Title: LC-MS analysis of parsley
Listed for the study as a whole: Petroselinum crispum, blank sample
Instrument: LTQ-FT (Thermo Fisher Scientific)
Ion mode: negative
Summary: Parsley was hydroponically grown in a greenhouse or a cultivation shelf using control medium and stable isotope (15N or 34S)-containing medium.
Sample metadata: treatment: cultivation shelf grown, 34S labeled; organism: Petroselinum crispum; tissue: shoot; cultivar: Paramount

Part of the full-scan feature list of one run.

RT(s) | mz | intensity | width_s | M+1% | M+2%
2783 | 665.1359 | 8.1e4 | 12 | 32 | -
2783 | 695.1465 | 6.1e4 | 12 | 29 | -
2783 | 1083.3586 | 5.0e4 | 18 | 64 | -
2783 | 811.1944 | 3.7e4 | 14 | 63 | -
2783 | 417.1766 | 3.5e4 | 21 | 22 | -
2786 | 1009.3210 | 8.3e4 | 34 | - | -
2786 | 979.2748 | 5.3e4 | 26 | 46 | -
2786 | 1259.2972 | 4.7e4 | 12 | 53 | 21
2788 | 1289.3073 | 4.2e4 | 11 | 54 | 37
2790 | 1011.3377 | 5.0e4 | 17 | 48 | 15
2792 | 1010.3245 | 4.3e4 | 22 | - | -
2792 | 919.1989 | 3.1e4 | 15 | 44 | -
2792 | 629.1280 | 2.7e4 | 24 | 37 | 48
2792 | 328.0379 | 2.2e4 | 19 | - | -
2795 | 841.4086 | 5.2e4 | 25 | 52 | -
2795 | 593.1376 | 4.1e4 | 22 | 30 | -
2795 | 565.3231 | 3.2e4 | 15 | 38 | -
2795 | 1223.2853 | 3.0e4 | 18 | 76 | 53
2797 | 1187.2655 | 7.5e4 | 22 | - | -
2797 | 1484.3929 | 5.7e4 | 16 | 138 | -
2797 | 614.1644 | 3.7e4 | 22 | - | -
2797 | 949.2629 | 3.1e4 | 31 | - | -
2797 | 642.1655 | 3.0e4 | 26 | - | -
2797 | 1381.8261 | 3.0e4 | 32 | - | -
2797 | 552.7474 | 2.9e4 | 26 | - | -
2797 | 1233.2315 | 2.4e4 | 16 | 57 | -
2797 | 1105.4728 | 2.2e4 | 34 | - | -
2799 | 1067.3644 | 4.8e4 | 18 | 43 | -
2799 | 639.1363 | 3.7e4 | 26 | 60 | -
2799 | 607.3338 | 3.5e4 | 16 | 34 | -
2799 | 633.1829 | 3.5e4 | 19 | 47 | -
2799 | 475.2187 | 2.7e4 | 24 | - | -
2799 | 1250.3027 | 2.3e4 | 22 | - | -
2801 | 690.9340 | 3.5e4 | 28 | - | -
2801 | 479.2134 | 2.2e4 | 17 | - | -
2803 | 613.2137 | 1.0e5 | 19 | 26 | -
2803 | 419.1921 | 7.8e4 | 10 | 20 | -
2803 | 911.4147 | 4.3e4 | 11 | - | -
2803 | 614.1737 | 3.5e4 | 28 | - | -
2803 | 1207.3756 | 2.2e4 | 17 | - | -
